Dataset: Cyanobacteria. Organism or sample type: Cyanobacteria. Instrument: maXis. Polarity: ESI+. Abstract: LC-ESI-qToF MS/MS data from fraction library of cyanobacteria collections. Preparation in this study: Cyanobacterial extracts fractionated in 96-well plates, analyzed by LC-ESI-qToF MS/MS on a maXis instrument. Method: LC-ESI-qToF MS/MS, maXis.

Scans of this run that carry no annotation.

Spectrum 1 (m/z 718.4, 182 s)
|mass|Intensity (%)|
|---:|---:|
|718.4|100|
|716.4|15|
|715.8|13|
|714.9|16|
|714.4|20|
|712.4|23|
|712.4|18|
|710.4|17|
|704.9|13|
|605.9|25|
|597.4|13|
|596.4|16|
|567.3|12|
|541.3|13|
|493.3|13|
|488.3|24|
|478.8|15|
|472.8|13|
|441.7|12|
|419.3|23|
|343.7|17|
|310.2|15|
|258.2|13|
|231.1|16|
|204.1|18|
|199.1|19|
|100.1|30|
|85.9|14|

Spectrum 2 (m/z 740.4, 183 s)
|mass|Intensity (%)|
|---:|---:|
|740.4|100|
|738.4|8|
|737.4|15|
|736.9|13|
|733.4|18|
|732.4|11|
|731.9|18|
|727.8|8|
|719.9|8|
|718.9|20|
|718.4|15|
|709.9|10|
|704.4|12|
|703.9|12|
|695.4|9|
|693.4|8|
|686.9|8|
|681.9|9|
|669.8|9|
|659.4|10|
|614.3|9|
|611.5|10|
|538.8|8|
|529.3|8|
|444.7|11|
|313.2|8|
|253.2|8|
|147.9|8|

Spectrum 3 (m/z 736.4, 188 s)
|mass|Intensity (%)|
|---:|---:|
|736.4|32|
|734.4|21|
|733.9|40|
|733.4|42|
|733.2|10|
|732.9|100|
|732.4|64|
|727.4|7|
|724.4|12|
|723.9|11|
|718.4|14|
|714.9|12|
|711.4|9|
|704.9|12|
|704.4|16|
|703.9|10|
|700.4|9|
|697.9|8|
|659.9|8|
|659.4|9|
|650.3|8|
|553.3|8|
|540.8|8|
|516.3|9|
|204.1|12|
|199.1|12|
|145.1|8|
|100.1|10|

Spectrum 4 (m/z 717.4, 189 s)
|mass|Intensity (%)|
|---:|---:|
|714.9|81|
|714.4|91|
|713.9|100|
|713.4|70|
|712.9|87|
|712.4|66|
|606.4|81|
|605.9|57|
|600.4|64|
|569.2|45|
|568.4|51|
|542.3|52|
|497.3|44|
|478.8|64|
|469.8|54|
|469.3|52|
|385.3|51|
|360.2|48|
|359.2|67|
|328.2|64|
|258.1|49|
|231.1|67|
|215.1|48|
|204.1|49|
|199.1|89|
|186.1|49|
|124.0|52|
|100.1|86|

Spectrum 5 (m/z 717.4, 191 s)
|mass|Intensity (%)|
|---:|---:|
|717.4|49|
|715.4|50|
|714.9|81|
|714.4|84|
|713.9|38|
|713.4|59|
|712.4|95|
|606.9|47|
|605.9|45|
|596.4|50|
|568.4|31|
|524.3|28|
|498.3|31|
|469.3|34|
|460.3|27|
|429.2|29|
|385.2|31|
|345.1|30|
|310.2|35|
|271.2|38|
|258.1|41|
|232.1|42|
|231.1|100|
|227.1|83|
|204.1|83|
|199.1|39|
|159.1|32|
|100.1|51|

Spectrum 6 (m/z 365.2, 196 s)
|mass|Intensity (%)|
|---:|---:|
|365.3|15|
|365.2|100|
|364.9|9|
|363.2|8|
|363.1|11|
|362.2|9|
|351.1|8|
|349.2|10|
|347.2|8|
|347.2|10|
|345.2|8|
|344.7|9|
|344.4|12|
|342.2|12|
|331.2|9|
|321.5|8|
|308.9|10|
|307.3|10|
|303.9|8|
|298.0|8|
|291.2|9|
|267.1|8|
|258.9|8|
|222.1|8|
|220.9|8|
|217.0|8|
|169.1|11|
|168.9|8|

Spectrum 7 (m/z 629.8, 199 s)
|mass|Intensity (%)|
|---:|---:|
|629.8|100|
|628.3|21|
|627.8|35|
|627.3|43|
|626.8|72|
|626.0|9|
|619.8|8|
|618.8|9|
|616.9|8|
|612.8|10|
|607.9|8|
|605.8|8|
|575.3|8|
|561.6|9|
|556.3|8|
|547.9|8|
|546.1|9|
|532.8|8|
|524.9|8|
|521.6|8|
|500.2|11|
|490.9|11|
|472.7|9|
|443.2|8|
|391.2|9|
|366.7|9|
|278.2|8|
|100.1|9|

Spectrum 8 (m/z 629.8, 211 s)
|mass|Intensity (%)|
|---:|---:|
|629.8|59|
|628.3|14|
|627.8|41|
|627.3|74|
|626.8|100|
|620.3|5|
|618.8|4|
|613.3|8|
|556.3|5|

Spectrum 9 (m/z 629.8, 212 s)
|mass|Intensity (%)|
|---:|---:|
|630.0|4|
|629.8|100|
|628.3|10|
|627.8|38|
|627.5|4|
|627.3|74|
|627.2|5|
|626.8|93|
|619.3|5|
|618.6|5|
|616.8|4|
|612.8|8|
|603.8|5|
|568.8|4|
|557.2|4|
|553.1|5|
|545.8|4|
|544.8|5|
|520.3|5|
|519.7|5|
|483.2|5|
|477.2|4|
|473.7|6|
|471.8|5|
|410.2|4|
|393.2|4|
|341.2|5|
|108.0|4|

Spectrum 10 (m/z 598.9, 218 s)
|mass|Intensity (%)|
|---:|---:|
|598.9|100|
|597.3|13|
|596.8|13|
|594.9|14|
|594.3|21|
|590.4|33|
|589.9|13|
|576.9|12|
|546.3|12|
|542.3|31|
|506.6|12|
|496.3|18|
|485.8|12|
|455.8|12|
|446.9|14|
|425.9|12|
|413.3|30|
|383.2|13|
|362.2|32|
|300.2|15|
|298.2|14|
|267.2|14|
|225.2|14|
|224.1|12|
|215.1|14|
|185.1|17|
|140.1|13|
|100.1|13|

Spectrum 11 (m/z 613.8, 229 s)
|mass|Intensity (%)|
|---:|---:|
|612.0|18|
|611.4|17|
|611.4|20|
|611.2|17|
|610.9|100|
|610.4|60|
|609.8|29|
|601.4|18|
|582.7|18|
|572.8|17|
|566.8|16|
|554.3|27|
|538.3|30|
|491.3|16|
|464.3|18|
|462.8|16|
|456.3|16|
|455.8|17|
|448.2|17|
|441.2|20|
|420.2|19|
|413.2|30|
|409.3|16|
|402.2|16|
|382.7|17|
|366.7|17|
|332.2|16|
|199.2|16|

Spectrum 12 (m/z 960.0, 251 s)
|mass|Intensity (%)|
|---:|---:|
|960.0|100|
|909.1|7|
|907.1|6|
|902.9|6|
|897.1|7|
|875.2|6|
|869.6|8|
|867.7|6|
|866.6|7|
|849.8|6|
|843.7|7|
|841.7|6|
|834.7|6|
|826.8|6|
|825.9|7|
|820.8|6|
|783.7|6|
|771.2|6|
|770.2|8|
|711.2|7|
|679.7|6|
|598.2|6|
|479.2|7|
|433.8|7|
|413.3|9|
|303.2|6|
|303.1|6|
|288.9|6|

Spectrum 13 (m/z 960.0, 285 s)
|mass|Intensity (%)|
|---:|---:|
|960.1|7|
|960.0|100|
|959.7|6|
|949.8|6|
|924.6|8|
|921.7|7|
|915.8|6|
|911.1|6|
|909.4|7|
|898.5|6|
|897.8|9|
|882.7|7|
|854.7|8|
|851.1|6|
|846.6|8|
|841.2|6|
|834.0|7|
|829.7|7|
|823.6|6|
|821.9|7|
|816.3|9|
|798.6|6|
|777.8|7|
|759.7|7|
|567.8|6|
|439.3|9|
|371.3|6|
|343.1|7|

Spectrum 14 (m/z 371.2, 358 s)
|mass|Intensity (%)|
|---:|---:|
|371.3|8|
|371.2|100|
|369.3|7|
|369.3|7|
|369.2|8|
|365.1|6|
|357.9|7|
|342.7|6|
|329.2|6|
|328.2|7|
|326.2|8|
|324.1|8|
|321.5|9|
|312.7|8|
|294.8|7|
|293.2|6|
|264.1|9|
|263.1|7|
|263.0|9|
|240.2|7|
|222.9|7|
|220.9|7|
|218.9|7|
|215.0|10|
|196.9|7|
|143.0|7|
|119.1|6|
|98.0|8|

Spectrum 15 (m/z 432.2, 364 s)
|mass|Intensity (%)|
|---:|---:|
|432.5|4|
|432.3|5|
|432.2|100|
|432.1|3|
|430.4|4|
|430.2|4|
|429.3|3|
|403.9|4|
|396.3|4|
|386.2|4|
|367.7|3|
|360.9|5|
|356.7|3|
|326.3|4|
|325.8|3|
|323.2|3|
|321.2|4|
|319.2|4|
|305.1|3|
|299.3|4|
|295.0|4|
|258.9|3|
|226.9|6|
|226.5|5|
|174.1|3|
|160.4|5|
|159.0|4|
|129.1|3|

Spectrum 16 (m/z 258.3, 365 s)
|mass|Intensity (%)|
|---:|---:|
|258.3|100|
|256.3|37|
|256.3|23|
|249.9|8|
|242.5|6|
|238.1|7|
|236.9|10|
|219.1|6|
|218.2|7|
|216.9|7|
|212.9|7|
|203.5|9|
|196.9|7|
|193.9|6|
|188.0|9|
|185.0|7|
|179.0|6|
|177.1|6|
|177.0|6|
|173.4|7|
|151.0|6|
|147.9|8|
|146.4|6|
|145.1|6|
|124.9|6|
|74.5|7|
|64.7|7|
|59.0|6|

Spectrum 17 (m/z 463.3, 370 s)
|mass|Intensity (%)|
|---:|---:|
|463.5|3|
|463.3|100|
|461.4|3|
|461.0|3|
|460.9|3|
|460.8|4|
|460.3|3|
|442.2|5|
|437.8|3|
|435.9|4|
|434.8|3|
|429.9|3|
|407.9|3|
|406.3|3|
|400.9|3|
|399.9|3|
|393.0|3|
|389.2|6|
|383.1|3|
|354.0|3|
|353.7|3|
|313.2|3|
|289.7|3|
|245.0|3|
|238.9|3|
|219.1|4|
|165.1|5|
|133.1|3|

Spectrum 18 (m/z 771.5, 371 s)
|mass|Intensity (%)|
|---:|---:|
|771.5|100|
|768.5|6|
|763.4|5|
|745.8|5|
|743.5|5|
|727.4|7|
|716.7|5|
|710.7|6|
|700.5|7|
|663.1|7|
|649.7|6|
|643.1|5|
|637.7|5|
|608.6|6|
|559.8|6|
|516.3|9|
|508.3|6|
|456.2|5|
|340.5|7|
|225.1|7|
|127.1|6|

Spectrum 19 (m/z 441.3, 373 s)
|mass|Intensity (%)|
|---:|---:|
|441.3|100|
|441.2|2|
|439.2|2|
|438.8|5|
|438.3|2|
|428.6|4|
|416.7|2|
|411.2|2|
|372.2|2|
|371.2|4|
|367.2|2|
|330.8|2|
|322.9|3|
|276.2|2|
|265.8|2|
|221.2|2|
|221.1|2|
|210.1|2|
|199.1|2|
|193.1|2|
|177.1|2|
|165.1|4|
|155.1|2|
|155.1|2|
|149.1|2|
|121.1|2|
|110.9|2|
|99.6|2|

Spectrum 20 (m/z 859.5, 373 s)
|mass|Intensity (%)|
|---:|---:|
|859.7|5|
|859.5|100|
|857.0|5|
|826.0|5|
|798.7|5|
|782.8|5|
|782.0|4|
|778.7|5|
|776.5|5|
|670.9|5|
|639.1|5|
|625.3|5|
|582.7|5|
|516.8|4|
|467.2|5|
|450.8|6|
|385.9|6|
|379.0|4|
|238.5|4|
|229.1|5|
|184.1|4|
|144.1|7|

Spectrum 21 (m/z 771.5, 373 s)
|mass|Intensity (%)|
|---:|---:|
|771.6|5|
|771.5|100|
|768.9|4|
|767.5|3|
|741.8|3|
|737.7|4|
|726.1|3|
|719.4|5|
|717.9|3|
|706.4|3|
|651.7|4|
|639.3|3|
|633.8|3|
|623.8|3|
|579.6|3|
|526.8|3|
|498.9|3|
|450.3|4|
|401.2|3|
|390.0|3|
|297.2|3|
|287.1|3|
|259.1|3|
|243.1|3|
|237.1|3|
|227.0|3|
|221.1|3|
|75.1|3|

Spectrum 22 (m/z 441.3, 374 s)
|mass|Intensity (%)|
|---:|---:|
|441.3|100|
|438.8|2|
|438.3|3|
|430.3|1|
|427.2|1|
|415.7|1|
|413.0|1|
|412.8|1|
|408.1|1|
|403.0|1|
|398.0|1|
|397.7|1|
|373.1|1|
|369.4|1|
|367.7|1|
|367.2|2|
|354.9|1|
|302.9|1|
|291.2|1|
|246.8|1|
|243.2|1|
|233.1|1|
|232.1|1|
|190.1|1|
|154.1|1|
|133.1|1|
|127.1|1|
|121.1|1|

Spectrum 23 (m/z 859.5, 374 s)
|mass|Intensity (%)|
|---:|---:|
|859.5|100|
|843.0|3|
|842.2|3|
|838.6|3|
|830.3|3|
|792.7|3|
|780.4|3|
|778.1|3|
|756.7|3|
|752.9|3|
|734.8|3|
|732.8|3|
|697.7|4|
|692.5|3|
|691.2|3|
|675.0|2|
|633.4|3|
|593.0|3|
|581.3|4|
|559.2|3|
|515.8|3|
|487.8|3|
|469.3|3|
|464.8|3|
|291.2|3|
|245.1|3|
|226.9|3|
|171.1|3|

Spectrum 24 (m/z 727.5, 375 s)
|mass|Intensity (%)|
|---:|---:|
|727.5|100|
|727.4|2|
|724.5|3|
|723.5|2|
|721.3|2|
|712.0|3|
|681.9|3|
|671.0|3|
|663.9|3|
|651.1|3|
|641.4|3|
|638.4|2|
|631.2|4|
|620.8|2|
|607.8|3|
|605.4|2|
|593.0|2|
|515.8|2|
|452.9|2|
|420.2|3|
|413.0|3|
|344.9|2|
|214.1|2|
|200.1|2|

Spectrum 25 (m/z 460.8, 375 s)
|mass|Intensity (%)|
|---:|---:|
|460.8|42|
|460.8|100|
|459.2|53|
|452.8|40|
|452.3|56|
|439.4|39|
|431.3|41|
|420.5|34|
|419.8|45|
|410.8|35|
|389.2|41|
|364.8|36|
|350.2|33|
|332.4|40|
|283.7|34|
|258.7|41|
|248.0|39|
|243.0|42|
|227.0|73|
|186.6|42|
|176.0|37|
|168.4|38|
|114.3|45|

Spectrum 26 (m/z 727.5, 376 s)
|mass|Intensity (%)|
|---:|---:|
|727.7|2|
|727.6|3|
|727.5|100|
|727.4|2|
|723.5|2|
|689.2|1|
|656.4|1|
|649.7|2|
|642.7|2|
|634.0|2|
|627.1|1|
|619.8|2|
|613.4|2|
|606.9|2|
|604.2|2|
|587.1|1|
|586.8|1|
|586.6|2|
|584.8|1|
|536.9|2|
|498.3|2|
|463.2|1|
|369.2|1|
|311.5|1|
|246.1|2|
|243.1|2|
|177.1|2|
|159.0|2|

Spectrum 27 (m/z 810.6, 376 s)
|mass|Intensity (%)|
|---:|---:|
|810.6|100|
|806.6|26|
|787.4|26|
|775.6|24|
|743.1|25|
|734.3|47|
|724.2|26|
|710.9|24|
|697.7|24|
|690.7|34|
|658.0|24|
|641.1|26|
|639.2|24|
|615.0|27|
|533.8|25|
|515.8|26|
|489.2|24|
|463.3|28|
|329.2|27|
|262.9|28|
|157.3|27|
|89.1|24|

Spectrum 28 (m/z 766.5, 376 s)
|mass|Intensity (%)|
|---:|---:|
|766.5|100|
|763.8|53|
|716.8|49|
|713.9|71|
|703.9|57|
|675.7|51|
|673.2|60|
|664.8|67|
|658.6|54|
|635.8|56|
|622.2|57|
|614.8|50|
|603.8|49|
|560.9|47|
|536.5|64|
|500.4|42|
|483.4|51|
|464.8|71|
|363.2|60|
|362.9|62|
|291.3|57|
|288.9|46|
|248.2|53|
|247.2|58|
|227.0|60|
|177.1|75|
|147.1|49|

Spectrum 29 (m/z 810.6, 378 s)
|mass|Intensity (%)|
|---:|---:|
|810.6|56|
|742.8|87|
|734.7|87|
|730.4|77|
|647.1|98|
|622.7|77|
|571.3|81|
|550.8|90|
|521.3|77|
|513.0|77|
|421.2|81|
|385.2|79|
|247.2|79|
|226.9|100|
|133.1|87|

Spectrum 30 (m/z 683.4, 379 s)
|mass|Intensity (%)|
|---:|---:|
|683.4|100|
|681.9|3|
|681.5|1|
|680.5|1|
|598.3|3|
|597.4|2|
|597.3|2|
|591.7|1|
|587.1|1|
|578.8|1|
|567.9|1|
|558.3|1|
|550.3|1|
|540.1|1|
|521.3|1|
|484.3|1|
|449.0|1|
|415.2|1|
|392.9|2|
|259.7|1|
|246.1|2|
|233.9|1|
|218.1|1|
|214.0|1|
|201.0|1|
|200.1|1|
|184.1|2|
|155.1|1|

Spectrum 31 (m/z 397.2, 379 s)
|mass|Intensity (%)|
|---:|---:|
|397.3|6|
|397.2|100|
|395.7|4|
|395.3|4|
|395.2|5|
|395.2|8|
|394.8|4|
|394.7|10|
|394.3|6|
|394.2|9|
|373.2|4|
|361.2|5|
|317.2|5|
|313.0|4|
|301.1|4|
|289.2|5|
|285.4|4|
|279.1|6|
|243.1|5|
|240.9|4|
|236.9|4|
|189.1|5|
|189.1|7|
|149.2|4|

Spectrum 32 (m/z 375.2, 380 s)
|mass|Intensity (%)|
|---:|---:|
|375.2|100|
|375.2|9|
|375.1|9|
|373.2|8|
|373.2|9|
|372.7|22|
|372.2|24|
|351.2|11|
|350.7|9|
|344.9|12|
|316.0|9|
|310.9|8|
|305.2|9|
|290.9|10|
|288.9|12|
|286.3|9|
|282.1|9|
|263.1|9|
|257.2|10|
|257.1|10|
|176.3|12|
|133.1|12|
|118.6|12|

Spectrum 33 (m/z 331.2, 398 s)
|mass|Intensity (%)|
|---:|---:|
|331.3|6|
|331.2|100|
|331.1|5|
|329.2|6|
|325.1|7|
|319.7|8|
|292.9|6|
|253.1|6|
|235.9|7|
|235.1|6|
|228.1|7|
|220.9|6|
|206.2|7|
|195.6|8|
|191.9|9|
|183.7|8|
|183.1|6|
|126.8|8|
|121.1|8|
|111.1|9|
|92.4|6|
|74.9|6|

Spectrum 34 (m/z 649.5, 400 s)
|mass|Intensity (%)|
|---:|---:|
|649.5|100|
|649.4|6|
|647.4|8|
|605.8|6|
|601.7|6|
|595.7|7|
|566.3|7|
|556.8|5|
|554.3|5|
|553.1|6|
|551.8|5|
|541.2|6|
|527.8|8|
|520.7|8|
|504.3|7|
|502.3|6|
|449.9|6|
|413.3|5|
|379.9|6|
|378.9|7|
|378.1|6|
|377.3|5|
|375.3|5|
|314.2|6|
|288.9|6|
|232.1|6|
|227.0|7|
|204.2|6|

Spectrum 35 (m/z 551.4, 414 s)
|mass|Intensity (%)|
|---:|---:|
|551.4|7|
|551.4|100|
|549.1|6|
|528.0|10|
|515.6|8|
|507.8|7|
|506.9|6|
|486.8|6|
|484.8|6|
|481.1|6|
|480.9|8|
|470.8|6|
|449.2|7|
|442.8|7|
|428.3|6|
|388.9|6|
|366.3|6|
|354.9|6|
|340.0|5|
|311.2|8|
|301.1|6|
|277.2|6|
|261.9|6|
|199.1|6|
|134.1|7|
|127.0|5|
|98.0|6|
|69.5|5|

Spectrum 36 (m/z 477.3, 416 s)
|mass|Intensity (%)|
|---:|---:|
|477.3|100|
|475.4|5|
|475.4|7|
|475.3|20|
|465.3|5|
|437.1|5|
|434.9|6|
|434.2|6|
|429.6|5|
|423.1|6|
|421.4|6|
|409.9|5|
|397.0|7|
|366.3|27|
|363.1|7|
|360.9|6|
|354.9|6|
|340.9|6|
|312.9|6|
|300.3|6|
|299.2|5|
|276.9|6|
|270.3|9|
|257.1|6|
|217.6|5|
|171.1|7|
|109.0|6|
|92.9|5|

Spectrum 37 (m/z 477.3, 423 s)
|mass|Intensity (%)|
|---:|---:|
|477.3|100|
|475.8|9|
|475.3|42|
|475.2|10|
|465.2|9|
|457.2|8|
|445.0|8|
|441.3|7|
|437.6|9|
|430.9|9|
|430.8|9|
|403.3|10|
|403.1|7|
|393.2|7|
|376.9|9|
|366.3|8|
|360.9|11|
|347.1|9|
|344.6|8|
|343.9|9|
|228.9|7|
|228.2|8|
|219.0|7|
|216.9|7|
|163.1|7|
|142.1|10|
|127.0|10|
|111.0|10|

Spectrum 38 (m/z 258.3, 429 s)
|mass|Intensity (%)|
|---:|---:|
|258.3|100|
|256.3|16|
|254.2|6|
|232.6|6|
|230.0|6|
|229.0|6|
|223.1|6|
|220.9|6|
|218.9|6|
|217.1|6|
|216.9|7|
|215.0|6|
|211.8|6|
|207.2|6|
|204.0|6|
|197.0|6|
|195.9|6|
|189.0|5|
|187.1|6|
|181.0|7|
|163.0|6|
|157.1|7|
|149.2|6|
|129.2|6|
|104.1|5|
|101.8|7|
|100.3|8|
|89.8|6|

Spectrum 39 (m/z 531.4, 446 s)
|mass|Intensity (%)|
|---:|---:|
|531.4|100|
|528.6|5|
|514.9|5|
|475.2|5|
|471.0|10|
|460.9|7|
|453.8|4|
|432.3|4|
|421.9|6|
|410.1|4|
|403.2|4|
|402.2|5|
|402.0|4|
|398.9|4|
|392.9|5|
|387.2|5|
|360.9|4|
|353.2|4|
|350.2|4|
|324.7|7|
|316.9|5|
|297.1|6|
|288.9|5|
|269.0|4|
|227.0|4|
|226.9|10|
|193.4|5|
|137.1|6|

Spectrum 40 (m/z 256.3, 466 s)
|mass|Intensity (%)|
|---:|---:|
|256.3|100|
|236.0|4|
|223.0|3|
|221.8|3|
|219.2|3|
|214.9|4|
|213.9|3|
|205.7|3|
|205.6|3|
|204.5|4|
|198.9|4|
|195.5|4|
|194.9|5|
|179.1|4|
|167.1|4|
|135.5|4|
|135.1|3|
|122.1|4|
|119.0|3|
|108.0|3|
|103.6|3|
|102.1|3|
|100.9|4|
|62.3|3|
|58.2|3|
|53.7|4|
|51.5|4|
|48.7|3|

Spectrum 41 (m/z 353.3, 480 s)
|mass|Intensity (%)|
|---:|---:|
|353.3|11|
|353.3|100|
|353.1|6|
|353.1|8|
|351.3|8|
|351.2|7|
|351.1|7|
|341.2|5|
|338.3|6|
|331.3|4|
|331.2|6|
|313.2|5|
|287.8|7|
|287.0|6|
|282.9|8|
|282.2|6|
|270.9|7|
|245.1|8|
|240.9|7|
|226.9|7|
|224.7|6|
|222.1|6|
|220.9|6|
|212.1|7|
|188.9|5|
|159.0|6|
|113.1|6|
|109.1|16|

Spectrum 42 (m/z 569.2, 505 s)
|mass|Intensity (%)|
|---:|---:|
|569.4|4|
|569.2|100|
|566.4|5|
|540.3|8|
|504.3|5|
|497.9|5|
|495.4|5|
|494.6|4|
|489.3|5|
|474.3|5|
|460.1|4|
|447.1|5|
|444.0|4|
|443.8|5|
|430.9|5|
|394.9|5|
|363.9|5|
|362.9|9|
|357.1|4|
|313.3|5|
|294.9|4|
|291.6|5|
|246.9|5|
|241.1|5|
|227.0|8|
|220.9|6|
|159.0|5|
|150.4|4|

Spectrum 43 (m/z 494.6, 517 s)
|mass|Intensity (%)|
|---:|---:|
|494.6|100|
|492.6|5|
|483.6|5|
|474.3|8|
|469.6|4|
|469.1|5|
|468.0|5|
|456.3|5|
|453.7|5|
|445.9|4|
|391.6|5|
|366.2|6|
|362.9|5|
|359.2|4|
|358.1|4|
|356.9|11|
|353.1|5|
|318.9|4|
|294.9|5|
|288.9|20|
|227.0|12|
|226.5|5|
|224.0|5|
|220.9|8|
|159.0|8|
|157.0|5|
|152.9|5|
|135.0|5|

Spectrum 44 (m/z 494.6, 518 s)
|mass|Intensity (%)|
|---:|---:|
|494.6|100|
|492.8|5|
|492.5|5|
|492.3|5|
|472.1|4|
|441.8|5|
|431.8|6|
|430.2|5|
|428.8|4|
|428.2|5|
|424.9|4|
|410.9|5|
|386.0|4|
|385.9|5|
|384.1|5|
|382.9|5|
|381.3|4|
|356.9|5|
|354.9|5|
|347.2|5|
|342.9|5|
|290.9|5|
|288.9|25|
|272.9|5|
|267.2|5|
|242.3|5|
|227.0|14|
|92.9|4|

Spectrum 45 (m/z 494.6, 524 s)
|mass|Intensity (%)|
|---:|---:|
|494.6|4|
|494.6|100|
|494.5|4|
|470.2|4|
|469.6|5|
|425.1|5|
|413.3|4|
|373.2|5|
|366.8|4|
|356.9|5|
|297.6|5|
|291.1|5|
|289.0|4|
|288.9|12|
|256.9|4|
|242.3|4|
|236.2|4|
|227.0|17|
|224.9|4|
|220.9|4|
|210.1|4|
|205.3|4|
|204.4|5|
|193.3|4|
|177.1|4|
|166.1|5|
|159.0|4|
|46.4|4|

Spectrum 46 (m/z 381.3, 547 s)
|mass|Intensity (%)|
|---:|---:|
|381.3|100|
|381.0|4|
|373.0|4|
|365.3|5|
|364.3|4|
|363.2|4|
|352.9|5|
|345.1|5|
|332.2|4|
|331.2|5|
|310.6|4|
|298.2|4|
|291.6|4|
|289.9|4|
|286.2|4|
|239.2|4|
|236.0|4|
|201.0|4|
|168.3|5|
|168.2|5|
|159.0|8|
|156.6|4|
|134.3|5|
|127.1|6|
|125.0|4|
|110.1|4|
|109.1|6|
|108.6|5|

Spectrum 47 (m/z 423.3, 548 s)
|mass|Intensity (%)|
|---:|---:|
|423.4|9|
|423.3|100|
|421.3|7|
|421.2|8|
|403.8|6|
|384.2|6|
|364.8|7|
|362.3|8|
|358.2|8|
|348.9|6|
|308.9|8|
|296.2|6|
|295.2|8|
|289.9|9|
|288.9|25|
|280.2|7|
|274.7|6|
|254.1|8|
|230.9|9|
|226.9|15|
|220.9|10|
|208.5|7|
|205.2|7|
|180.9|6|
|169.8|7|
|149.1|8|
|135.1|8|
|124.1|7|

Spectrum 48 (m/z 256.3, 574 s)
|mass|Intensity (%)|
|---:|---:|
|256.3|100|
|247.6|7|
|243.0|6|
|238.2|5|
|233.1|6|
|231.8|8|
|225.1|7|
|219.9|6|
|215.0|6|
|212.9|8|
|197.1|6|
|194.1|5|
|193.0|6|
|189.1|7|
|188.0|7|
|184.2|6|
|179.0|8|
|175.1|6|
|173.1|6|
|158.5|6|
|141.4|6|
|130.4|7|
|120.6|8|
|95.4|6|
|82.6|6|

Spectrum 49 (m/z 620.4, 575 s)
|mass|Intensity (%)|
|---:|---:|
|620.4|100|
|620.1|9|
|618.4|23|
|618.3|8|
|617.5|18|
|617.4|18|
|613.0|9|
|603.4|10|
|584.3|11|
|571.5|10|
|544.8|8|
|533.9|8|
|486.9|8|
|443.8|8|
|408.9|8|
|402.8|8|
|374.4|10|
|365.2|9|
|350.9|8|
|333.2|8|
|313.0|9|
|308.9|10|
|307.1|10|
|263.1|12|
|229.0|11|
|226.9|18|
|147.3|8|
|107.7|13|

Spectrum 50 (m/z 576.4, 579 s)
|mass|Intensity (%)|
|---:|---:|
|576.8|5|
|576.4|100|
|574.4|7|
|574.4|10|
|573.9|6|
|573.3|6|
|565.9|5|
|549.9|6|
|540.4|8|
|533.2|7|
|532.0|6|
|492.5|6|
|463.1|6|
|442.9|8|
|438.2|6|
|421.2|5|
|373.2|6|
|358.8|5|
|353.8|6|
|306.9|10|
|277.2|5|
|250.1|7|
|227.0|13|
|215.1|5|
|188.1|6|
|177.1|5|
|174.9|5|
|144.1|6|

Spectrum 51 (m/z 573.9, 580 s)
|mass|Intensity (%)|
|---:|---:|
|573.9|60|
|566.9|53|
|565.4|47|
|540.3|60|
|509.2|48|
|483.8|48|
|464.4|59|
|430.9|48|
|428.3|53|
|424.9|47|
|371.2|69|
|362.9|64|
|356.9|49|
|333.1|48|
|288.9|63|
|279.2|47|
|226.9|100|
|213.1|80|
|201.0|65|
|159.0|48|
|121.9|80|
|95.0|73|
